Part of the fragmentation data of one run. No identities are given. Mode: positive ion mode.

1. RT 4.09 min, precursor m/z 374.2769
vs (> 50 %) at m/z 355.263.
s (15–50 %) at m/z 356.265	374.277.
m (4–15 %) at m/z 107.085	119.085	133.101	145.100	159.118	161.130	171.115	199.149	213.163	261.188	337.250	357.271.
w (≤ 4 %) at m/z 187.150	207.139	259.166.

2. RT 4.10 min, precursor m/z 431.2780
vs (> 50 %) at m/z 431.277.
s (15–50 %) at m/z 414.297	429.264.
m (4–15 %) at m/z 80.060	89.060	123.083	129.103	136.952	147.106	147.122	148.116	161.130	181.119	183.077	199.160	210.128	239.147	243.168	254.095	255.068	263.203	280.141	297.219	300.088	320.182	320.217	330.187	349.176	365.285	377.203	379.259	384.296	388.149	415.301	427.249	429.225.

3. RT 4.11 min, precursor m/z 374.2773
vs (> 50 %) at m/z 355.261.
s (15–50 %) at m/z 356.271.
m (4–15 %) at m/z 81.067	93.064	119.086	145.101	146.109	159.120	181.127	199.152	213.163	214.169	227.180	231.174	241.192	245.155	247.164	261.180	357.272.
w (≤ 4 %) at m/z 123.082	132.093	136.013	141.087	169.102	171.118	256.196	259.175	275.201	354.182.

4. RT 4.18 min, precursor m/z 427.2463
vs (> 50 %) at m/z 427.247.
m (4–15 %) at m/z 425.195.
w (≤ 4 %) at m/z 102.067	107.080	121.103	128.059	131.085	133.087	145.102	165.127	167.106	171.135	173.141	177.027	193.106	196.088	227.141	228.150	242.113	243.176	246.156	261.067	263.123	263.194	300.676	311.783	315.182	316.162	365.134	373.271	385.173	401.162	406.166	406.720	419.236	425.296.

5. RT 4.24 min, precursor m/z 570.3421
vs (> 50 %) at m/z 552.327	570.336.
s (15–50 %) at m/z 133.085	136.076	144.077	165.052	182.078	209.134	225.161	253.139	275.170	279.172	307.244	309.166	317.229	335.235	336.241	353.241	355.260	373.273	425.236	489.328	534.315	535.335	553.332	557.636	568.325.
m (4–15 %) at m/z 130.083	227.142	231.910	243.157	276.145	356.293	358.703	427.233	490.318.

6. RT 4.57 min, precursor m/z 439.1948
vs (> 50 %) at m/z 439.191.
s (15–50 %) at m/z 363.811	379.175.
m (4–15 %) at m/z 93.072	100.075	120.090	133.103	135.098	148.124	157.102	158.074	173.058	177.125	188.953	200.109	203.034	219.138	233.072	234.200	246.184	250.079	256.991	259.130	261.144	315.091	317.179	319.149	325.969	355.248	386.338	401.118	403.038	404.328	407.027	437.233	437.305.

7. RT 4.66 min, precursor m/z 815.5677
vs (> 50 %) at m/z 355.263	373.274.
s (15–50 %) at m/z 356.266	374.277.
m (4–15 %) at m/z 245.153	337.251	371.258	799.574.
w (≤ 4 %) at m/z 199.148	213.164	357.270	391.285	800.575	815.567.

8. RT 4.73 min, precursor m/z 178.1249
vs (> 50 %) at m/z 178.125.
m (4–15 %) at m/z 119.050	149.014	151.071	162.020	162.074	163.081.

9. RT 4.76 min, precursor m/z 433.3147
vs (> 50 %) at m/z 414.300.
s (15–50 %) at m/z 339.269	415.305.
m (4–15 %) at m/z 76.039	147.120	158.082	175.149	177.127	189.165	201.162	213.164	215.181	254.199	321.258.
w (≤ 4 %) at m/z 119.085	133.102	161.129	163.114	225.163	340.273	413.303	431.312.

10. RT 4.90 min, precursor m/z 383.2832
vs (> 50 %) at m/z 171.138.
m (4–15 %) at m/z 172.141	365.254.

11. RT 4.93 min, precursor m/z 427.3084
vs (> 50 %) at m/z 171.138.
s (15–50 %) at m/z 409.281.
m (4–15 %) at m/z 172.141	410.284.
w (≤ 4 %) at m/z 89.060.

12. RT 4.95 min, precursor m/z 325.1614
vs (> 50 %) at m/z 325.159.
s (15–50 %) at m/z 323.182.
m (4–15 %) at m/z 85.063	98.987	112.999	116.993	123.113	129.064	163.148	211.109	225.168	251.202	265.137	265.170	284.296	290.206	301.082.
w (≤ 4 %) at m/z 165.081	221.113.

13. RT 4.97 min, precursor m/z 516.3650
vs (> 50 %) at m/z 171.138.
s (15–50 %) at m/z 497.334	514.358.
m (4–15 %) at m/z 172.141	498.333.
w (≤ 4 %) at m/z 89.059	133.087	177.113.

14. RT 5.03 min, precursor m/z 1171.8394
vs (> 50 %) at m/z 355.263	373.275	391.284	781.562.
s (15–50 %) at m/z 337.253	356.266	374.277	392.288	782.565.
m (4–15 %) at m/z 338.256	783.565.
w (≤ 4 %) at m/z 319.243	375.281	393.292.

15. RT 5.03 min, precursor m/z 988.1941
vs (> 50 %) at m/z 355.263	373.273	391.284	413.267.
s (15–50 %) at m/z 337.252	374.278	392.288	414.269	597.414	597.918	781.563	803.543.
m (4–15 %) at m/z 338.256	356.265	408.311	431.279	598.421	782.567	792.550	793.056	804.544	805.546.
w (≤ 4 %) at m/z 319.241	603.243.

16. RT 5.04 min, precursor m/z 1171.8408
vs (> 50 %) at m/z 355.263	373.274	391.284	781.563.
s (15–50 %) at m/z 337.252	356.265	374.277	392.287	782.565.
m (4–15 %) at m/z 338.259	781.495	783.566.
w (≤ 4 %) at m/z 319.246	375.285	391.218	393.288	784.562.

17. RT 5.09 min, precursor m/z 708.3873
vs (> 50 %) at m/z 413.271.
s (15–50 %) at m/z 373.275	391.288.
m (4–15 %) at m/z 133.086	155.115	157.102	173.094	173.131	213.157	223.220	229.160	263.219	283.178	297.013	322.125	323.274	337.259	355.269	356.256	357.262	375.280	388.168	409.161	414.266	425.154	517.617	569.317	624.409	648.337	651.297	659.032	667.851	686.307	694.753	706.429	706.462.

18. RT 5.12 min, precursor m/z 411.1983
vs (> 50 %) at m/z 411.201.
s (15–50 %) at m/z 409.213.
m (4–15 %) at m/z 79.055	97.100	117.071	167.146	171.145	227.136	261.126	291.153	351.179	352.176	395.301.
w (≤ 4 %) at m/z 95.081	145.097	149.131	196.068	200.183	206.836	232.177	254.981	323.186	328.147	329.192	350.211	371.216	375.202	406.995.

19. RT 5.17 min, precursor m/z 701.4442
vs (> 50 %) at m/z 389.268.
s (15–50 %) at m/z 353.246	390.271.
m (4–15 %) at m/z 207.138	335.237	336.242	354.251	371.258	372.263	391.278	407.280	411.247.
w (≤ 4 %) at m/z 217.157	295.216.

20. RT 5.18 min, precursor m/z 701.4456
vs (> 50 %) at m/z 389.268.
s (15–50 %) at m/z 335.236	353.248	371.259	390.271.
m (4–15 %) at m/z 173.131	243.179	290.274	317.227	336.245	354.253	372.261	406.295	407.277	411.251	699.332.
w (≤ 4 %) at m/z 133.098	157.102	185.129	191.145	355.264	391.278	408.279.

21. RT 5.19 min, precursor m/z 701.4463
vs (> 50 %) at m/z 389.269.
s (15–50 %) at m/z 335.235	353.248	390.269.
m (4–15 %) at m/z 159.117	171.115	173.132	199.152	336.245	354.248	355.254	371.255	372.261	389.220	391.279	407.276	408.288	411.247	698.305	699.326.
w (≤ 4 %) at m/z 143.083	163.114	195.123	213.164	225.163	227.141	237.162	239.172	293.228	313.214	327.231	406.293	412.257	437.197	698.082.

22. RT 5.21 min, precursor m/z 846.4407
vs (> 50 %) at m/z 119.086	415.212.
s (15–50 %) at m/z 135.082	416.215	432.237	437.193.
m (4–15 %) at m/z 120.088	129.053	147.068	281.140	433.243.
w (≤ 4 %) at m/z 417.215.

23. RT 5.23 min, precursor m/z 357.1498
vs (> 50 %) at m/z 357.149.
s (15–50 %) at m/z 355.268.
m (4–15 %) at m/z 100.996	119.066	119.083	129.069	133.104	141.047	143.087	167.105	171.029	189.158	193.097	216.101	237.187	254.204	276.100	297.075	297.176	299.229	311.173	314.191	315.183	317.149	337.315	339.230	341.254	355.213.

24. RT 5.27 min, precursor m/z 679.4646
vs (> 50 %) at m/z 679.459.
m (4–15 %) at m/z 336.171.
w (≤ 4 %) at m/z 87.044	115.075	119.080	131.154	133.086	138.097	139.109	167.013	221.141	254.148	316.190	343.131	348.294	354.202	355.212	357.150	369.147	389.233	405.162	432.735	437.201	439.317	461.114	479.432	515.283	529.138	559.269	570.276	600.900	605.334	660.491	660.833	673.725	677.320.

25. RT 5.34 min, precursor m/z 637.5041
vs (> 50 %) at m/z 227.201	357.280.
s (15–50 %) at m/z 209.189	358.284.
m (4–15 %) at m/z 121.100	135.117	147.119	175.152	191.183	195.136	199.151	215.183	228.203	245.211	247.170	273.216	319.227	320.231	339.265	375.285.
w (≤ 4 %) at m/z 125.095	149.135	177.122	229.193	246.217	255.210	581.261	635.382.

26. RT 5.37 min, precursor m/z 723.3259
vs (> 50 %) at m/z 357.281	415.280.
s (15–50 %) at m/z 133.085	358.280	410.321	433.289	721.438	723.334.
m (4–15 %) at m/z 100.068	129.071	134.099	162.893	175.152	195.140	275.201	339.274	357.163	357.240	360.319	372.228	375.294	376.285	387.147	394.431	405.161	434.301	475.283	481.260	566.277	567.315	584.357	644.492	663.297	720.397	721.364	721.792.

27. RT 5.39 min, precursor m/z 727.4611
vs (> 50 %) at m/z 415.282.
s (15–50 %) at m/z 416.285	433.293.
m (4–15 %) at m/z 357.275	359.290	413.272	417.287	703.287	722.314	725.342.
w (≤ 4 %) at m/z 102.067	109.101	157.099	323.256	415.181	420.458	606.795	721.307.

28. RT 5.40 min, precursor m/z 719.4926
vs (> 50 %) at m/z 355.261	357.281	373.276.
s (15–50 %) at m/z 337.256	356.260	358.283	374.278	375.279.
m (4–15 %) at m/z 134.105	135.114	145.102	147.119	149.131	159.119	181.124	183.113	189.163	221.145	225.167	229.195	243.212	261.189	273.172	301.210	338.255	339.264	371.166	376.293	391.283	405.168	409.222	413.261	461.247	547.414	603.282	717.529.

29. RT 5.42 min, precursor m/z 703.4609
vs (> 50 %) at m/z 355.264	373.273.
s (15–50 %) at m/z 337.252	356.266	357.278.
m (4–15 %) at m/z 145.099	159.116	171.117	213.163	225.164	241.195	316.285	338.257	358.281	374.275	413.267.
w (≤ 4 %) at m/z 181.119	189.161	209.158	357.153.

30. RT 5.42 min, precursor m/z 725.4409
vs (> 50 %) at m/z 413.265.
s (15–50 %) at m/z 414.269.
m (4–15 %) at m/z 415.276	607.275.
w (≤ 4 %) at m/z 285.188	355.272.

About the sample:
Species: Homo sapiens
MS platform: maXis impact HD
Study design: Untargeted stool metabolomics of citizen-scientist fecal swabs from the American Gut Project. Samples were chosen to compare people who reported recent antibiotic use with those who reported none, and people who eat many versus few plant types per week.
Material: stool (fecal swab)
Extract: 90% ethanol-water
Method: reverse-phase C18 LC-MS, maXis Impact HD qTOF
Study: American Gut Phase 1 - Metabolomics
Accession: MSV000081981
